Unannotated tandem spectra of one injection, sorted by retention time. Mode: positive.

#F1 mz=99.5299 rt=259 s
97.030 100
88.022 44
97.010 43
91.006 41
88.005 35
83.996 31
79.018 16

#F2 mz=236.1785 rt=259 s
171.114 100
145.096 65
236.179 47
109.103 38
224.106 38
204.089 36
195.000 35
190.068 35
172.119 34
131.947 34
197.115 31
230.963 30
183.173 29
140.120 29
142.105 29
115.032 27
215.091 27
226.215 27
191.071 26
169.046 23
227.206 22
156.949 21
124.118 20
181.089 17
211.988 17
172.974 16
84.971 13

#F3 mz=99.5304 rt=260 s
79.016 100
89.000 65
97.034 64
97.009 62
91.025 54
88.003 45

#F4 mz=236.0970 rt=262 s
236.100 100
209.045 42
227.057 40
217.143 35
228.075 27
171.034 27
97.098 24
98.103 24
183.173 24
179.118 23
83.083 22
153.098 22
173.021 22
201.148 21
228.123 21
223.086 21
135.084 20
195.070 20
109.101 20
115.074 20
180.038 20
230.081 19
132.994 19
170.132 18
191.032 18
193.973 18
143.104 18
194.087 18

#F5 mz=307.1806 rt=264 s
292.159 100
293.161 82
170.094 58
95.050 56
291.161 46
245.126 43
85.067 42
291.186 41
183.093 41
205.133 41
131.007 40
184.110 40
185.111 40
152.036 39
238.998 39
290.202 38
289.887 37
271.192 36
277.140 35
226.083 34
247.206 34
154.906 33
305.127 33
247.052 32
163.066 31
241.074 31
305.157 31
172.106 31

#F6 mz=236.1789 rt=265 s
170.129 100
236.181 27
97.099 17
109.101 16
95.086 15
153.026 14
227.064 13
183.178 12
172.116 11
183.033 11
149.011 11
140.115 11
165.162 11
171.107 11
112.987 10
146.052 10
200.147 10
229.080 10
120.065 10
194.994 10
145.096 9
207.036 9
189.117 9
141.120 9
203.166 9
219.162 9
126.890 9
130.998 9

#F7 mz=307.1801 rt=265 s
307.181 100
273.198 17
288.191 16
174.080 16
158.013 16
201.993 16
233.109 16
292.156 15
172.111 15
193.073 14
231.099 14
294.151 14
251.063 13
261.138 13
156.112 13
201.137 13
93.068 13
269.180 13
293.159 13
97.030 12
275.159 12
276.121 12
219.097 12
208.074 11
150.062 11
152.073 11
195.114 11
297.101 11

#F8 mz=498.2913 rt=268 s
498.290 100
177.115 15
302.684 13
280.176 12
89.058 11
302.193 11
173.128 10
236.155 10
258.157 10
102.067 9
136.083 9
243.201 9
437.170 9
214.146 9
172.126 9
237.162 8
310.090 8
123.112 8
189.052 8
495.816 8
97.099 8
195.128 8
281.163 8
133.082 8
304.147 8
121.101 8
181.081 8
389.184 8

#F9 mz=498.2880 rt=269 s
498.293 100
89.063 9
102.057 7
245.162 7
487.810 7
144.074 6
299.222 6
214.138 6
488.289 6
133.080 6
273.198 6
188.109 6
229.182 6
280.170 6
371.157 6
226.248 6
453.207 6
464.174 6
304.700 6
355.085 6
440.189 6
247.175 6
361.258 6
394.206 6
495.786 6
258.164 5
310.066 5
113.059 5

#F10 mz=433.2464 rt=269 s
433.252 100
245.134 78
223.264 54
415.234 51
417.270 46
431.203 46
208.813 43
133.084 43
143.101 43
259.150 43
431.253 42
131.071 42
245.098 39
185.010 38
317.171 37
227.127 37
89.055 36
258.164 36
231.205 36
365.150 36
125.092 34
365.066 34
182.103 34
223.178 34
425.260 34
413.118 33
416.231 33
431.001 32

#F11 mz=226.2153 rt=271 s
226.216 100
177.028 9
95.085 9
109.097 8
161.977 8
175.142 8
113.097 7
142.977 7
143.994 7
186.086 7
193.156 7
123.114 7
187.116 6
186.056 6
162.010 6
174.987 6
151.053 6
110.101 6
207.048 6
145.929 6
202.061 6
202.106 5
162.931 5
172.053 5
184.983 5
97.106 5
188.915 5
168.111 5

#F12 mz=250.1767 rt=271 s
250.177 100
233.152 19
153.071 18
191.107 16
231.108 13
109.097 13
196.066 13
229.107 13
101.056 13
121.025 12
163.069 12
180.060 12
185.085 12
199.020 11
195.078 11
218.814 10
183.136 10
193.151 10
113.055 10
191.079 10
132.069 10
186.037 10
247.948 10
169.090 9
175.140 9
233.118 9
99.929 7
211.065 7

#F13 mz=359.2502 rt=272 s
226.216 100
160.097 23
227.215 21
144.921 14
193.137 14
242.132 13
288.141 13
177.126 12
208.071 11
314.963 11
310.129 11
312.239 11
136.085 11
163.073 11
251.054 11
327.198 10
256.223 10
351.125 10
335.221 10
133.088 10
179.142 9
223.095 9
99.115 9
191.021 9
313.189 9
216.949 9
230.111 9
242.209 9

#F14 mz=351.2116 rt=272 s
351.209 100
107.860 58
279.241 54
331.138 46
171.138 43
86.029 41
147.117 39
349.191 39
253.146 38
307.091 38
290.131 37
306.212 37
318.242 36
150.008 35
243.065 35
290.181 33
293.261 32
333.209 32
189.043 32
109.101 31
279.095 31
301.056 31
326.964 30
125.060 29
237.098 29
261.076 27
293.173 27
333.165 26

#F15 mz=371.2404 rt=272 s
371.239 100
296.090 16
296.224 15
362.133 15
163.109 14
290.181 14
211.096 14
278.095 14
334.103 14
360.718 14
254.166 13
165.064 13
109.102 13
302.117 13
162.134 13
118.087 12
164.137 12
313.083 12
329.138 12
331.159 12
147.066 12
369.236 12
312.116 12
362.205 12
273.106 11
308.134 11
310.076 11
355.209 11

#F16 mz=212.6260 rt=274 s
201.119 100
192.112 86
210.123 24
174.117 17
170.101 12
183.105 12
201.223 12
172.119 11
193.116 11
177.102 10
201.080 10
193.050 10
202.205 10
151.051 10
170.080 10
179.120 10
202.122 10
99.093 10
201.258 10
201.188 10
156.100 9
163.114 9
156.122 9
184.112 8
196.900 8
165.105 8
188.130 8
147.095 8

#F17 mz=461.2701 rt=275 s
461.274 100
226.220 13
227.220 7
263.196 7
365.120 6
458.254 6
161.092 6
444.257 6
357.237 5
264.161 5
317.161 5
407.277 5
445.293 5
123.120 5
89.067 5
127.074 5
439.219 5
177.062 5
440.247 5
282.162 5
283.129 5
299.208 5
401.255 5
97.065 4
356.314 4
323.147 4
340.239 4
383.231 4

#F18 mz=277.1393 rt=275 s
277.142 100
150.108 39
235.000 38
241.114 34
256.115 34
183.082 33
95.081 32
155.082 31
138.096 30
107.082 30
251.079 29
164.056 28
165.064 27
215.085 26
253.026 26
151.066 25
258.215 24
239.088 21
206.158 21
255.724 18
249.826 15
209.043 14
252.036 11
171.115 6

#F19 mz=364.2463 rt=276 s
226.216 100
345.274 73
357.240 29
346.280 29
364.245 27
339.224 26
227.220 24
282.170 23
142.047 21
285.196 13
265.166 12
132.034 12
327.239 11
105.036 9
348.262 9
355.235 9
329.167 9
208.066 8
274.173 8
284.178 8
321.185 8
178.129 8
340.033 8
340.235 8
121.066 7
345.346 7
264.159 7
147.052 7

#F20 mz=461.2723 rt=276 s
461.274 100
459.256 7
226.216 7
294.210 5
459.283 4
133.083 4
227.222 4
86.098 4
442.266 4
371.310 4
357.242 4
319.223 4
345.261 4
383.219 4
401.183 4
427.171 4
203.035 3
290.175 3
356.315 3
232.126 3
266.188 3
271.090 3
271.163 3
232.053 3
306.094 3
419.212 3
425.247 3
166.084 3

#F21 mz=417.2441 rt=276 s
417.247 100
399.250 8
229.142 8
387.251 8
218.105 7
385.260 7
187.130 6
357.232 6
337.111 5
327.242 5
341.190 5
231.117 5
126.099 4
228.128 4
367.168 4
402.260 4
325.246 4
348.214 4
372.211 4
415.220 4
226.218 4
227.132 4
362.947 4
201.111 4
243.192 4
270.115 4
371.743 4
241.061 4

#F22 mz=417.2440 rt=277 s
417.246 100
341.212 13
303.145 11
402.300 11
244.217 11
171.125 10
270.240 10
167.008 10
337.087 10
101.060 10
294.278 10
111.039 9
225.112 9
333.107 9
397.159 9
361.183 9
141.085 8
356.046 8
290.175 8
109.102 8
125.102 8
396.129 8
415.204 8
415.348 8
277.070 8
159.110 7
181.046 7
399.247 7

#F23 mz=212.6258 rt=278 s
192.115 100
201.121 65
210.127 62
170.117 29
147.098 20
128.074 20
167.142 19
149.047 19
170.093 18
129.975 17
164.097 17
182.095 17
210.094 17
197.893 17
180.225 16
192.063 16
192.214 15
177.152 14
84.960 14
135.112 14
204.208 14
179.126 13
193.104 13
171.055 13
188.057 13
143.997 12
197.112 12
169.116 10

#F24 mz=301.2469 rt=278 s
226.216 100
301.249 47
227.220 22
284.225 13
111.112 3
291.139 3
171.063 3
102.054 3
299.211 3
240.164 3
265.228 3

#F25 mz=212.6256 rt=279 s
200.132 100
201.116 59
192.113 50
209.133 46
210.125 46
125.989 30
184.137 19
196.166 18
170.117 17
202.117 17
200.209 17
181.049 16
179.122 16
197.071 16
201.219 15
209.167 15
167.019 14
172.103 13
191.121 13
143.998 13
144.988 12
175.077 11
195.150 9
194.118 6
201.894 6
203.779 6

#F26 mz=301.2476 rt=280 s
226.215 100
301.249 47
284.224 15
227.220 13
299.177 11
102.053 9
199.149 8
143.082 6
203.177 6
254.240 6
299.285 6
136.115 6
266.110 6
285.229 6
102.083 5
160.847 5
95.056 5
153.081 5
251.104 5
229.083 5
286.353 5
93.072 5
182.162 5
228.842 5
149.135 4
229.191 4
157.101 3

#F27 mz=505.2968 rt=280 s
505.299 100
361.185 5
227.123 5
272.130 4
257.116 4
502.580 4
188.100 4
386.186 4
285.694 3
135.126 3
143.106 3
336.162 3
367.298 3
482.283 3
362.266 3
400.258 3
503.370 3
486.277 3
141.068 3
403.239 3
487.305 3
498.812 3
503.321 3
171.099 3
182.090 3
209.049 3
472.283 3
233.076 3

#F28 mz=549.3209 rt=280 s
549.325 100
240.231 6
155.114 5
344.296 4
249.153 4
405.213 4
528.621 4
366.283 4
239.208 4
261.137 4
528.992 3
149.103 3
335.203 3
362.761 3
139.052 3
153.059 3
466.767 3
283.156 3
165.087 3
267.101 3
540.548 3
221.131 3
502.040 3
387.188 3
471.228 3
545.943 3
361.069 3
425.223 3

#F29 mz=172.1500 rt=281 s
172.151 100
128.106 13
140.106 12
142.124 11
132.893 6
168.136 5
83.083 5
156.080 5
129.101 4
143.130 4
169.147 4
126.096 4
109.993 4
123.111 4
153.125 4
156.138 4
132.005 4
154.965 4
114.092 4
130.966 4
125.985 3
170.153 3
104.007 3
116.011 3
161.153 3
129.986 3
130.113 2
101.090 2

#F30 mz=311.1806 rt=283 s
311.180 100
309.241 20
308.133 9
99.043 9
153.078 8
174.146 8
292.219 8
204.040 8
303.131 8
201.041 7
241.237 7
282.202 7
87.040 7
271.172 7
294.237 7
309.204 7
233.191 6
187.073 6
215.056 6
277.077 5
270.170 5
171.099 5
273.896 5
309.173 5
237.104 5
116.896 4
219.103 2

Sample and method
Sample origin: Homo sapiens
Mass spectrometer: maXis
Sample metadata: material: hand skin swab; method: maXis Impact, ESI positive; extract: ethanol-water (1:1); time: 4 months after first collection (Time2)
Project: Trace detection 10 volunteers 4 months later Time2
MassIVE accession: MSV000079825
